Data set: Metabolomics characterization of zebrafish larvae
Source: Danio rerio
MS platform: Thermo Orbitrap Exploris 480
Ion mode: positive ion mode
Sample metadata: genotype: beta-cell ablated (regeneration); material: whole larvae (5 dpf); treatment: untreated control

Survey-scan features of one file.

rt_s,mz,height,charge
64,111.092,5.6e6,-
65,88.076,2.2e6,-
65,114.066,1.4e6,-
66,124.087,2.0e6,1
66,85.076,1.6e6,1
81,81.045,1.5e6,-
84,124.087,9.7e5,-
84,98.071,8.1e5,-
87,85.076,1.1e6,-
87,124.087,8.3e5,-
90,81.045,1.5e6,-
97,81.045,1.6e6,-
103,98.071,1.6e6,-
103,124.087,1.6e6,-
103,85.076,1.1e6,-
107,119.060,3.7e6,1
107,216.044,2.5e6,1
107,233.070,2.3e6,1
107,136.087,1.1e6,1
107,663.144,9.3e5,1
110,85.076,1.0e6,-
110,124.087,8.0e5,-
111,365.037,8.5e5,1
112,367.053,2.0e6,1
114,436.252,2.1e6,1
116,410.236,2.1e6,1
116,414.268,7.9e5,1
117,356.189,2.2e6,1
117,334.205,1.5e6,1
117,320.189,9.9e5,1
117,332.189,8.4e5,1
118,884.544,1.0e6,1
119,385.274,8.5e5,-
120,332.153,8.8e5,1
121,534.346,1.2e6,1
123,384.184,7.0e6,1
124,252.029,1.3e7,1
126,328.137,8.3e5,1
127,172.072,1.1e6,-
130,85.076,8.3e5,-
131,359.164,7.8e5,1
132,295.227,9.6e5,1
133,85.076,1.7e6,-
134,421.317,2.7e6,1
134,330.264,8.6e5,1
134,246.152,8.0e5,1
135,393.286,6.0e7,1
135,376.259,5.4e7,1
135,417.336,1.8e7,1
135,399.326,3.7e6,1
135,768.538,3.1e6,1
135,435.347,1.1e6,1
135,309.206,8.5e5,1
135,325.201,8.1e5,-
135,497.293,8.0e5,1
136,550.341,5.3e7,1
136,470.384,1.2e7,1
136,311.186,1.2e6,1
136,98.071,4.3e6,-
136,407.302,1.1e6,1
138,85.076,1.5e6,-
139,285.123,4.0e6,1
140,387.193,3.2e6,1
141,880.512,9.5e6,1
141,208.097,2.1e7,1
141,249.206,8.7e6,1
141,162.055,7.7e6,1
141,228.196,5.3e6,1
141,266.233,2.9e6,1
141,180.065,2.3e6,1
141,296.258,2.2e6,1
142,225.123,4.9e6,1
143,882.525,3.2e6,1
143,214.180,1.1e6,1
143,488.358,8.7e5,1
144,532.385,9.9e5,1
146,81.045,1.9e6,-
146,576.411,9.4e5,-
146,620.437,8.1e5,1
147,352.321,9.2e5,1
147,186.149,7.9e5,-
148,94.065,1.6e6,-
149,171.149,2.1e6,1
149,185.020,1.3e6,1
150,153.048,3.1e8,1
150,94.065,3.3e6,1
150,367.011,2.3e6,1
150,216.196,1.8e6,1
150,136.021,1.8e6,1
150,169.043,1.7e6,1
150,154.044,1.4e6,1
150,269.086,1.3e6,-
150,154.048,1.3e6,1
150,271.101,1.3e6,-
150,384.296,1.2e6,1
151,808.512,3.6e6,1
151,172.133,1.6e6,1
151,834.528,1.5e6,1
151,364.187,1.5e6,1
153,320.037,1.7e6,1
153,623.504,1.6e6,1
153,874.544,1.5e6,1
153,85.076,1.3e6,-
153,597.488,9.1e5,1
153,303.010,2.8e6,1
153,223.054,1.3e6,1
153,309.227,1.2e6,1
155,81.045,1.9e6,-
155,124.087,1.1e6,-
155,98.071,1.1e6,-
155,760.585,1.6e6,1
157,282.279,4.1e6,1
157,448.111,3.3e6,1
157,251.185,9.8e5,1
158,734.570,1.6e6,1
158,563.171,1.4e6,1
159,625.519,2.7e6,1
159,885.549,1.3e6,1
160,81.045,2.1e6,-
160,172.072,1.7e8,1
160,228.196,2.4e6,1
160,173.069,1.6e6,-
160,128.045,1.1e6,-
161,181.026,1.9e6,1
161,198.053,9.7e5,-
162,244.191,2.1e6,1
162,226.180,2.0e6,1
162,81.045,2.0e6,-
162,331.205,1.0e7,1
162,836.544,8.1e6,1
163,788.617,8.8e6,1
163,762.600,1.2e6,-
166,212.164,8.5e5,1
166,862.520,8.2e5,1
168,162.055,1.3e6,1
168,287.070,6.6e6,1
168,188.067,4.6e6,1
168,304.096,3.5e6,1
168,838.554,1.4e6,-
168,428.312,8.9e5,1
169,416.228,9.2e6,1
169,240.106,2.8e6,1
169,317.189,2.5e6,1
169,579.166,1.9e6,1
170,284.122,6.0e7,1
170,461.162,1.2e7,-
170,462.169,1.1e7,1
170,460.154,2.1e6,-
170,813.685,1.6e6,1
170,300.116,1.5e6,1
170,314.132,8.8e5,-
170,787.669,1.6e6,1
172,472.342,7.2e6,1
172,280.075,6.5e6,1
172,487.353,3.1e6,1
172,257.074,1.5e6,1
172,703.575,1.3e6,1
172,627.535,9.9e5,1
172,650.439,8.1e5,1
173,568.340,9.1e7,1
173,180.081,5.1e6,1
173,400.342,4.5e6,1
173,554.288,4.3e6,1
173,522.356,4.3e6,1
173,441.369,3.0e6,1
173,415.353,2.6e6,1
173,424.342,2.3e6,1
173,446.327,2.2e6,1
173,426.358,2.2e6,1
173,461.337,1.7e6,1
173,377.059,1.2e6,1
173,360.032,1.1e6,1
173,450.358,1.1e6,1
173,601.278,1.0e6,-
173,398.327,8.9e5,1
173,619.288,8.6e5,1
173,542.324,1.8e7,1
173,520.340,1.1e7,1
173,496.340,8.2e6,1
173,345.087,7.1e6,1
173,270.106,6.1e6,1
173,526.293,6.0e6,1
173,269.086,5.1e6,-
173,223.054,4.8e6,-
173,153.048,3.6e6,1
173,494.324,2.6e6,1
173,544.340,2.0e6,1
173,439.353,2.0e6,1
173,303.174,1.6e6,1
173,518.324,1.3e6,1
173,190.097,1.3e6,1
173,468.309,1.2e6,1
173,500.277,1.2e6,1
173,447.146,1.1e6,-
173,448.153,1.1e6,1
173,433.306,1.0e6,1
173,343.296,1.0e6,1
173,498.283,8.3e5,1
173,590.322,8.1e5,1
174,376.260,5.5e6,1
174,393.286,5.2e6,1
174,220.083,2.5e6,1
174,212.118,2.4e6,-
174,386.255,2.0e6,1
174,463.128,2.0e6,1
174,289.158,1.7e6,1
174,333.086,1.6e6,-
174,332.331,1.3e6,1
174,226.098,1.2e6,1
174,461.113,1.0e6,1
176,328.139,3.0e6,1
176,166.086,2.2e6,1
177,180.066,1.9e6,1
177,280.104,8.4e5,-
183,295.093,4.6e6,1
183,275.143,1.1e6,1
187,298.097,1.2e6,1
187,388.254,8.2e5,-
188,85.076,1.3e6,-
191,85.076,9.3e5,-
193,392.374,9.2e5,-
193,375.347,1.0e6,1
200,85.076,1.8e6,-
200,124.087,8.8e5,-
200,98.071,8.5e5,-
201,195.123,1.6e7,1
201,239.149,7.3e6,1
201,256.176,3.4e6,1
201,428.374,2.7e6,1
201,212.149,1.8e6,1
201,300.202,1.7e6,1
201,217.105,1.7e6,1
201,227.175,1.4e6,-
201,344.228,1.2e6,1
201,281.113,1.1e6,-
201,240.181,1.0e6,-
201,283.175,1.0e6,1
203,85.076,9.4e5,-
206,124.087,2.4e6,-
206,98.071,1.6e6,-
210,124.087,1.7e6,-
210,85.076,1.5e6,-
210,151.096,2.8e6,1
210,570.354,1.3e6,-
210,168.123,1.2e6,1
210,450.416,8.3e5,1
214,568.340,9.5e6,1
217,85.076,1.8e6,-
217,124.087,1.1e6,-
217,98.071,9.2e5,-
219,220.083,2.0e6,1
221,81.045,2.1e6,-
223,522.356,2.3e7,1
223,520.340,5.6e6,1
223,550.387,4.7e6,1
223,342.118,2.4e6,1
223,826.538,2.3e6,1
223,438.298,2.3e6,1
223,542.324,1.9e6,1
223,526.293,1.5e6,1
223,338.342,1.1e6,1
226,524.371,1.6e7,1
226,510.356,2.6e6,1
226,713.067,1.6e6,-
226,711.070,1.4e6,1
226,715.064,1.3e6,-
228,124.087,2.6e6,-
228,98.071,2.6e6,-
229,496.340,5.4e7,1
229,494.325,1.1e6,1
229,552.403,8.4e5,1
229,508.340,8.0e5,1
234,480.309,9.2e5,1
235,254.102,9.9e5,1
237,222.099,2.5e7,1
237,852.554,1.2e7,1
237,482.324,9.1e6,1
237,294.083,1.7e6,-
237,482.357,1.4e6,1
237,468.309,1.1e6,1
237,811.510,9.4e5,-
237,340.260,9.0e5,1
239,454.293,3.7e6,1
239,810.507,1.9e6,-
240,85.076,1.6e6,-
244,280.104,1.6e6,1
244,168.065,7.8e5,1
246,195.100,2.5e6,1
248,828.554,1.6e6,-
253,111.055,9.3e5,-
254,124.087,9.1e5,-
255,878.569,1.4e7,1
255,836.522,5.0e6,-
255,453.344,8.8e5,1
255,829.557,8.5e5,-
264,837.526,2.6e6,-
269,85.076,2.7e6,-
272,295.093,5.1e6,-
272,318.081,3.0e6,-
272,81.045,2.0e6,-
272,236.078,5.7e7,1
272,296.099,4.2e7,1
272,278.088,2.2e7,1
272,880.581,3.1e6,-
272,854.567,2.6e6,1
272,192.159,2.3e6,1
272,778.537,2.1e6,1
272,591.191,1.8e6,1
272,194.067,1.6e6,-
272,218.067,1.3e6,-
272,208.083,1.1e6,-
275,85.076,2.1e6,-
280,81.045,2.0e6,-
283,804.554,8.7e6,1
283,111.055,1.6e6,-
283,154.053,1.3e6,1
284,881.588,1.4e6,1
284,838.534,1.0e6,-
289,98.071,8.1e5,-
289,124.087,9.1e5,-
295,85.076,2.4e6,-
298,282.120,5.4e6,1
298,111.055,2.1e6,-
298,721.586,1.7e6,-
299,754.538,8.3e5,1
300,280.104,8.8e5,1
300,830.569,1.1e7,1
300,245.186,1.4e6,1
300,788.522,1.2e6,1
304,85.076,2.0e6,-
304,81.045,1.9e6,-
304,98.071,9.3e5,-
304,124.087,9.3e5,-
308,124.087,2.6e6,-
308,98.071,1.7e6,-
308,85.076,1.3e6,-
311,85.076,1.3e6,-
313,137.046,3.8e7,1
313,136.062,9.1e5,1
314,146.051,2.4e7,-
314,145.047,2.5e6,-
314,792.553,2.3e6,1
314,273.084,2.0e6,1
314,820.585,1.6e6,1
314,159.028,1.4e6,-
314,282.089,1.2e6,1
314,730.538,1.0e6,-
314,145.053,8.1e5,1
314,856.585,7.9e5,1
315,81.045,2.2e6,-
319,81.045,1.9e6,-
320,296.099,4.8e6,1
320,194.067,2.4e6,1
320,318.081,1.3e6,1
320,192.159,9.8e5,1
321,81.045,1.9e6,-
324,85.076,2.8e6,-
324,98.071,2.6e6,-
326,124.087,2.3e6,-
330,236.078,3.7e7,1
330,220.083,3.1e6,-
330,81.045,2.2e6,-
332,165.065,1.1e6,1
332,239.090,1.5e6,-
332,86.729,1.3e6,-
333,238.093,1.2e8,1
333,780.554,3.6e7,1
333,703.575,9.4e6,1
333,260.075,3.8e6,1
333,192.088,2.0e6,1
333,475.180,1.4e6,1
333,818.569,1.2e6,1
336,114.066,9.2e5,-
338,85.076,2.8e6,-
338,124.087,1.3e6,-
340,238.106,9.2e5,-
342,165.060,8.7e5,-
343,756.554,2.5e6,1
344,85.076,1.1e6,-
344,164.057,1.4e7,-
344,175.062,1.9e6,-
344,166.072,1.4e6,1
347,89.620,1.1e6,-
349,188.067,1.7e6,1
351,85.076,1.9e6,-
351,98.071,1.1e6,-
351,124.087,8.9e5,-
354,783.571,1.9e6,1
354,705.588,1.6e6,1
354,790.575,9.8e5,-
357,741.591,2.3e6,1
357,832.585,3.9e6,1
357,89.620,1.3e6,-
358,806.569,3.4e7,1
358,809.581,1.3e6,1
359,81.045,2.4e6,-
359,758.569,1.7e6,1
359,732.554,1.0e6,-
360,85.076,2.7e6,-
360,98.071,2.2e6,-
